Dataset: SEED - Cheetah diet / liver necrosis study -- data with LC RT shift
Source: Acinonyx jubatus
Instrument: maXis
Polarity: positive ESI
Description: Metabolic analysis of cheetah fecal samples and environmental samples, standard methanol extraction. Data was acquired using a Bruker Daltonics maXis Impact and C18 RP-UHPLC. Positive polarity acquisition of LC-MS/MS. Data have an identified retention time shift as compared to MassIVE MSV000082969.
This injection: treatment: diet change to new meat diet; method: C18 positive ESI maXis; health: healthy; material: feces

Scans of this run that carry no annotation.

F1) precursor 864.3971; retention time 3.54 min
big peaks: m/z 490.2492
mid-size peaks: m/z 120.0792, 129.1009, 155.0786, 173.0915, 189.0856, 230.1107, 263.1046, 272.1206, 343.1962, 353.1801, 371.1930, 405.2092, 424.2508, 491.2502, 596.3358, 728.3566, 746.3641

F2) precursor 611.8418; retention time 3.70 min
big peaks: m/z 189.0865, 487.1650, 505.1755
mid-size peaks: m/z 181.0487, 311.1707, 469.1515, 488.1664, 506.1810, 523.1835
small peaks: m/z 136.9206, 172.1076, 177.0532, 190.0880, 214.1188, 254.1480, 382.2393, 410.2368, 507.1711

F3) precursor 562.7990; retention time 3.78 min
big peaks: m/z 215.1379
mid-size peaks: m/z 70.0643, 172.0711, 214.1192, 216.1402
small peaks: m/z 86.0952, 120.0804, 127.0504, 151.0377, 183.1502, 186.1240, 241.0932, 259.1063, 370.1331, 388.1497, 424.1886, 442.1931, 503.1619

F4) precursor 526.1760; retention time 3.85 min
big peaks: m/z 503.1608
mid-size peaks: m/z 485.1498, 486.1527, 504.1638
small peaks: m/z 196.9411, 214.9564, 369.1721, 387.1844, 388.1871, 405.1958, 406.2004, 423.2046, 443.1384, 467.1421, 487.1452, 505.1631, 507.1599, 521.1733

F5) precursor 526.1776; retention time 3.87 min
big peaks: m/z 485.1506, 503.1604
mid-size peaks: m/z 343.0057, 356.9772, 369.1773, 442.9989, 486.1503, 504.1610, 505.1543
small peaks: m/z 126.0234, 157.1326, 173.1263, 214.9504, 325.0002, 361.0199, 384.0112, 387.1842, 487.1532

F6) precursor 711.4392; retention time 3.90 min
big peaks: m/z 456.2809
mid-size peaks: m/z 129.1018, 155.0798, 240.1710, 268.1680, 457.2795, 523.3273, 552.2217
small peaks: m/z 157.0978, 180.1032, 189.1274, 206.0809, 229.1529, 303.1708, 325.1872, 341.2122, 524.3305, 581.2476

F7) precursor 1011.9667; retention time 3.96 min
big peaks: m/z 476.2458, 494.2570, 512.2651
mid-size peaks: m/z 209.1321, 333.2169, 351.2313, 477.2477, 495.2588, 513.2697, 712.2648, 713.2626
small peaks: m/z 120.0799, 369.2478, 405.2128, 478.2478, 496.2599, 514.2700, 534.2493

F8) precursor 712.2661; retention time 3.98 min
big peaks: m/z 550.2135, 712.2644
mid-size peaks: m/z 255.0636, 409.2352, 534.2472, 551.2228, 568.2293
small peaks: m/z 148.0031, 274.0344, 283.0381, 410.2350, 498.2228, 535.2458, 536.2484, 552.2151, 553.2130, 571.2820, 696.3027

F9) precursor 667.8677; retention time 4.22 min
big peaks: m/z 229.1529
mid-size peaks: m/z 211.1429, 230.1566
small peaks: m/z 70.0645, 169.1330, 172.0700, 183.1480, 197.1291, 214.1167, 231.1543, 241.0924, 259.1051, 308.1952, 343.1566, 370.1389, 388.1490, 407.2651, 584.2306

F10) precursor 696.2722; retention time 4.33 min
big peaks: m/z 696.2714
mid-size peaks: m/z 518.2553, 534.2198
small peaks: m/z 127.0386, 148.0047, 187.0590, 423.0813, 462.2689, 480.2739, 497.0799, 500.2435, 502.2528, 519.2547, 520.2674, 535.2277, 536.2205, 538.2780, 680.3080

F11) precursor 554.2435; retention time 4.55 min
big peaks: m/z 554.2450
mid-size peaks: m/z 536.2353
small peaks: m/z 148.0047, 395.2537, 413.2613, 462.2715, 484.2430, 500.2132, 501.2191, 502.2601, 503.2598, 518.2225, 519.2260, 520.2658, 537.2378, 538.2662, 551.3586

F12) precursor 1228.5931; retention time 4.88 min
big peaks: m/z 204.0859, 366.1387
mid-size peaks: m/z 138.0535, 168.0646, 367.1396, 512.1950
small peaks: m/z 169.0687, 186.0767, 205.0896, 206.0917, 357.2810, 358.2827, 368.1435, 431.2798, 513.2040, 528.1928, 529.1923, 674.2578

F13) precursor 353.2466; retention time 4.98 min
big peaks: m/z 143.0848, 145.1001, 157.1007, 169.0999, 183.1160, 185.1326, 197.1307, 199.1459, 209.1300, 225.1623, 235.1484, 245.1525, 253.1577, 297.1854, 353.2487
mid-size peaks: m/z 196.1249, 227.1440, 271.1685

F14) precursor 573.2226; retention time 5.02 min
big peaks: m/z 448.1386
mid-size peaks: m/z 166.0861, 283.0598, 449.1397
small peaks: m/z 164.9199, 167.0910, 284.0639, 291.1676, 357.2805, 427.2302, 431.2478, 450.1520, 493.1877, 510.2038, 511.1971, 536.2343

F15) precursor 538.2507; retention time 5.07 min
big peaks: m/z 538.2501
mid-size peaks: m/z 502.2295, 520.2427
small peaks: m/z 147.9997, 162.1115, 486.2681, 502.1802, 503.2301, 504.2387, 507.5028, 518.1975, 520.1337, 521.2440, 522.2344, 522.2903, 523.2415, 529.2478, 535.2050

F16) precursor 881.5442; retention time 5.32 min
big peaks: m/z 355.2633, 373.2714
mid-size peaks: m/z 356.2677, 357.2787, 358.2791, 374.2765
small peaks: m/z 135.1149, 213.1638, 227.1771, 245.1496, 319.2443, 337.2522, 339.2664, 340.2676, 371.2566, 375.2833, 386.2869, 391.2770

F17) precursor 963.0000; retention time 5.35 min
big peaks: m/z 507.1337
mid-size peaks: m/z 129.0508, 357.2794, 397.2712, 413.2423, 423.3680, 424.3560, 441.3763, 445.1235, 489.3113, 500.2468, 508.1279, 569.2602, 889.4809

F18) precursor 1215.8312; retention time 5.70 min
big peaks: m/z 823.5396, 824.5426
mid-size peaks: m/z 821.5229, 825.5460
small peaks: m/z 437.2623, 805.5275, 806.5203, 819.5137, 820.5156, 822.5251, 826.5504, 827.5310, 1215.8184

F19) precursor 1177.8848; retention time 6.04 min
big peaks: m/z 357.2788
mid-size peaks: m/z 358.2822, 375.2891, 785.5920, 786.5960
small peaks: m/z 339.2686, 340.2714, 359.2852, 376.2925, 393.2992, 767.5811, 768.5854, 787.5997

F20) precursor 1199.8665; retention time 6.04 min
big peaks: m/z 415.2820
mid-size peaks: m/z 416.2855, 433.2922, 807.5737, 808.5776
small peaks: m/z 357.2797, 417.2886, 434.2962, 809.5797

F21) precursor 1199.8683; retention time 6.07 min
big peaks: m/z 415.2824
mid-size peaks: m/z 416.2859, 433.2929, 807.5747
small peaks: m/z 357.2796, 413.2665, 414.2694, 417.2890, 434.2960, 608.4198, 808.5783, 809.5804

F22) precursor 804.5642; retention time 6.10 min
big peaks: m/z 413.2661
mid-size peaks: m/z 414.2699, 415.2810
small peaks: m/z 355.2630, 356.2658, 357.2788, 358.2819, 373.2744, 408.3109, 409.3145, 410.2574, 410.7578, 411.2653, 416.2849, 433.2916, 447.2433

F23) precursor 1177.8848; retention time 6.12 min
big peaks: m/z 357.2790
mid-size peaks: m/z 358.2845, 375.2889
small peaks: m/z 229.1979, 243.2110, 339.2698, 340.2722, 355.2721, 359.2816, 373.2753, 376.2924, 393.3021, 415.2736, 767.5771, 768.5812, 785.5934, 786.5974, 787.6028

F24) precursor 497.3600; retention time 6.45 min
big peaks: m/z 497.3617
mid-size peaks: m/z 184.0720, 189.1637
small peaks: m/z 109.1020, 123.1140, 161.1322, 163.0785, 257.1899, 285.2200, 421.3435

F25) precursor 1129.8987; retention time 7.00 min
big peaks: m/z 359.2945
mid-size peaks: m/z 341.2838, 360.2979
small peaks: m/z 149.1323, 163.1474, 169.1221, 177.1632, 191.1788, 195.1378, 209.1522, 223.1691, 245.2262, 249.1846, 263.2014, 277.2152, 323.2737, 342.2878, 361.3015

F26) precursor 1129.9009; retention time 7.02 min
big peaks: m/z 359.2953
mid-size peaks: m/z 341.2822, 360.2969
small peaks: m/z 135.1146, 163.1499, 177.1653, 209.1518, 231.2157, 237.1817, 245.1884, 245.2293, 249.1826, 263.1984, 277.2209, 323.2723, 342.2890, 362.3067, 735.5914

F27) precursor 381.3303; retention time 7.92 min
big peaks: m/z 381.3281
mid-size peaks: m/z 111.0361, 129.0482, 145.0425, 363.3212
small peaks: m/z 118.0862, 131.0266, 347.2927, 365.2988

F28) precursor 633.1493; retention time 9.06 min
big peaks: m/z 633.1509
small peaks: m/z 90.9766, 223.0639, 224.0619, 225.0444, 225.0606, 227.0627, 281.0516, 286.0098, 287.0060, 299.0654, 300.0626, 343.0156, 355.0701, 356.0690, 357.0679, 361.0269, 373.1042

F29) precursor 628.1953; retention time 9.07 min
big peaks: m/z 355.0716
mid-size peaks: m/z 223.0635, 225.0430, 266.9978, 281.0515, 285.0111, 286.0103, 299.0591, 341.0171, 356.0737, 357.0670, 359.0279, 371.0975, 429.0876, 625.3981
small peaks: m/z 73.0473, 224.0627, 300.0601

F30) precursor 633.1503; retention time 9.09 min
big peaks: m/z 633.1494
small peaks: m/z 223.0604, 223.0952, 355.0681, 357.0676, 630.7449, 631.4935

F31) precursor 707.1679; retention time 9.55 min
big peaks: m/z 707.1691
small peaks: m/z 123.0417, 158.9631, 184.8887, 301.0635, 356.0763, 357.0724, 358.0694, 361.0270, 371.0942, 705.3792

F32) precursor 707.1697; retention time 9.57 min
big peaks: m/z 707.1683
small peaks: m/z 167.0551, 181.0805, 223.0613, 224.0628, 283.0480, 285.0209, 299.0616, 301.0620, 343.0126, 355.0725, 356.0736, 357.0677, 358.0607, 359.0374, 361.0287, 373.1057, 431.0935

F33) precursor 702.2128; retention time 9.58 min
big peaks: m/z 355.0699
mid-size peaks: m/z 149.0446, 223.0630, 225.0426, 267.0009, 281.0537, 285.0094, 297.0796, 299.0588, 341.0186, 356.0721, 357.0659, 359.0264, 371.0978, 372.1027, 429.0839
small peaks: m/z 123.0420, 209.0809

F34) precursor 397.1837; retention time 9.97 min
big peaks: m/z 394.3474
mid-size peaks: m/z 134.0962, 395.3485
small peaks: m/z 184.8867, 223.0939, 322.2469, 323.2599, 379.3114, 380.3121

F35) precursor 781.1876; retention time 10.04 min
big peaks: m/z 781.1876
small peaks: m/z 73.0458, 223.0637, 225.0618, 268.9968, 281.0513, 285.0105, 299.0649, 301.0634, 355.0684, 356.0680, 357.0677, 358.0661, 359.0277, 361.0263, 372.1008, 430.0852, 431.0843

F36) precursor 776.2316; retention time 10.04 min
big peaks: m/z 355.0695
mid-size peaks: m/z 73.0460, 223.0631, 225.0430, 267.0001, 281.0498, 285.0114, 299.0610, 300.0597, 341.0189, 356.0719, 357.0701, 359.0295, 360.0295, 371.1017, 429.0906, 430.0934
small peaks: m/z 373.0950

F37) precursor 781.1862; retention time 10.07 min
big peaks: m/z 781.1848
small peaks: m/z 209.0797, 211.0972, 223.0625, 233.0308, 267.1230, 295.1079, 299.0535, 311.1421, 327.1391, 343.0140, 355.0691, 357.0708, 779.4559

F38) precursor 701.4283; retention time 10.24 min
big peaks: m/z 701.4280
small peaks: m/z 107.9665, 123.0415, 123.0797, 159.0401, 209.0771, 239.0946, 267.1215, 339.1756, 355.0658, 361.0259, 367.2022, 385.1764, 397.1866, 698.4882, 698.9874, 699.3670, 699.5511

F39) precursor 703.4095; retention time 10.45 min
big peaks: m/z 671.3839, 672.3900
mid-size peaks: m/z 645.3698, 673.3893, 685.4021, 703.4090
small peaks: m/z 123.0405, 181.0828, 193.0808, 197.0742, 209.0795, 237.1081, 483.2354, 646.3725, 686.3944, 701.4233, 701.4985, 701.5553

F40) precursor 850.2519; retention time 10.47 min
big peaks: m/z 355.0697
mid-size peaks: m/z 223.0629, 281.0544, 285.0079, 299.0633, 300.0600, 341.0175, 356.0702, 357.0669, 359.0292, 371.1006, 372.1027, 373.0937, 429.0883, 430.0910
small peaks: m/z 149.0449, 167.0570, 361.0270

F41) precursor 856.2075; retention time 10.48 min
big peaks: m/z 856.2051
mid-size peaks: m/z 299.0615, 355.0703, 356.0721, 357.0694
small peaks: m/z 224.0662, 281.0467, 285.0114, 287.0066, 301.0582, 358.0683, 359.0355, 361.0266, 371.1026, 372.0982, 373.1038, 430.0923, 431.0881

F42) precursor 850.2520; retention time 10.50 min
big peaks: m/z 355.0690
mid-size peaks: m/z 223.0627, 281.0520, 285.0085, 299.0616, 341.0169, 356.0697, 357.0675, 359.0282, 360.0266, 371.1004, 372.1027, 429.0865
small peaks: m/z 225.0384, 239.0940, 300.0592, 373.0904, 430.0940

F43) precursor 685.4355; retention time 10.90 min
big peaks: m/z 685.4365
mid-size peaks: m/z 123.0406
small peaks: m/z 165.0494, 193.0845, 197.0784, 207.1011, 209.0770, 223.0945, 235.1251, 237.1118, 253.1077, 283.1230, 293.1355, 325.1559, 455.2654, 682.3442, 683.4386, 683.5894

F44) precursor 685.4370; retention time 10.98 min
big peaks: m/z 685.4355
mid-size peaks: m/z 197.0764, 237.1068
small peaks: m/z 123.0407, 137.0578, 163.0021, 191.0254, 217.1239, 221.0809, 255.1209, 264.1259, 309.1366, 325.1544, 329.1444, 682.7948, 683.3186, 683.4304, 683.6247

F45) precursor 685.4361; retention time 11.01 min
big peaks: m/z 685.4333
mid-size peaks: m/z 123.0419
small peaks: m/z 137.0541, 181.0829, 197.0755, 209.0765, 216.9220, 221.1171, 237.1097, 321.1421, 325.1542, 395.1592, 397.1858, 682.4699, 683.3803, 683.4270, 683.5337, 683.6190

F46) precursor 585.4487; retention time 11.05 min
big peaks: m/z 585.4484
mid-size peaks: m/z 582.3699
small peaks: m/z 80.9477, 90.9762, 123.0398, 158.9615, 181.0822, 209.0773, 223.0965, 235.1347, 237.1099, 267.1184, 295.1504, 315.1891, 529.3890, 530.3870, 583.3130, 583.3737

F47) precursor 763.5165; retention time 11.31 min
big peaks: m/z 101.0701
mid-size peaks: m/z 216.9215, 226.9501
small peaks: m/z 102.0728, 158.9627, 163.0004, 192.0754, 195.0654

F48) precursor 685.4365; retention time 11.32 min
big peaks: m/z 685.4359

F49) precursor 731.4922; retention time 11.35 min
big peaks: m/z 687.4432
mid-size peaks: m/z 686.4379, 688.4457
small peaks: m/z 69.0445, 90.9763, 137.0542, 158.9653, 195.0995, 216.9262, 223.0921, 226.9494, 311.0198, 551.3309, 607.3882, 685.4387, 689.4453, 729.3315, 729.3860

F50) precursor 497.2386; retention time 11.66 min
big peaks: m/z 90.9756, 158.9636
mid-size peaks: m/z 123.0435, 226.9509, 494.3149
small peaks: m/z 159.9673, 181.0862, 195.1046, 197.0797, 209.0773, 222.9783, 237.1113, 253.1053, 295.1156, 297.0735, 311.1490, 437.1732, 494.5602

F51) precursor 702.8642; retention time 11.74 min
big peaks: m/z 226.9505
mid-size peaks: m/z 90.9749, 158.9638, 294.9358
small peaks: m/z 104.9908, 123.0424, 193.0794, 216.9216, 227.9570, 323.1427, 327.1436, 362.9191, 700.6342

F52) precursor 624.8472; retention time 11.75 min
big peaks: m/z 622.0288
mid-size peaks: m/z 158.9618, 216.9237, 226.9516, 540.0060, 623.0285
small peaks: m/z 90.9762, 132.9872, 177.0901, 181.0839, 217.0779, 218.9208, 237.1116, 331.9546, 393.9693, 477.9978, 558.0234, 622.4256

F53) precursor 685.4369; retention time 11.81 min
big peaks: m/z 685.4361
small peaks: m/z 90.9771, 123.0411, 158.9657, 161.0195, 162.9982, 179.0685, 193.0838, 195.0980, 209.0780, 216.9222, 226.9487, 237.1102, 253.1061, 351.1963, 683.3414, 683.4341, 683.6431

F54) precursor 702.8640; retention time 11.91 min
big peaks: m/z 226.9500
mid-size peaks: m/z 158.9622, 227.9540, 294.9376
small peaks: m/z 90.9761, 162.9984, 175.0344, 181.0816, 189.0464, 195.1030, 216.9214, 221.1129, 271.1133, 295.1108, 329.1593, 362.9287, 430.9122, 699.5802

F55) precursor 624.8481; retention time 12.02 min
big peaks: m/z 622.0275
mid-size peaks: m/z 216.9223, 226.9507, 623.0313
small peaks: m/z 90.9763, 123.0390, 158.9633, 209.0813, 218.9185, 267.1232, 331.9453, 393.9684, 415.9750, 455.9876, 477.9908, 540.0074, 558.0175, 621.4218

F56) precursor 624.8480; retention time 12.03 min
big peaks: m/z 622.0306
mid-size peaks: m/z 158.9640, 216.9225, 226.9515, 623.0296
small peaks: m/z 90.9755, 123.0429, 137.0553, 218.9218, 294.9378, 393.9727, 413.9797, 455.9812, 475.9965, 477.9900, 540.0069, 558.0158, 621.4171

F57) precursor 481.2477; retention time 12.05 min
big peaks: m/z 80.9485, 90.9758, 158.9624, 216.9232, 479.2434
mid-size peaks: m/z 123.0412, 137.0570, 177.0860, 179.0741, 181.0823, 193.0822, 226.9505, 235.1301, 237.1102, 277.1382, 343.1400, 450.2488, 479.2878
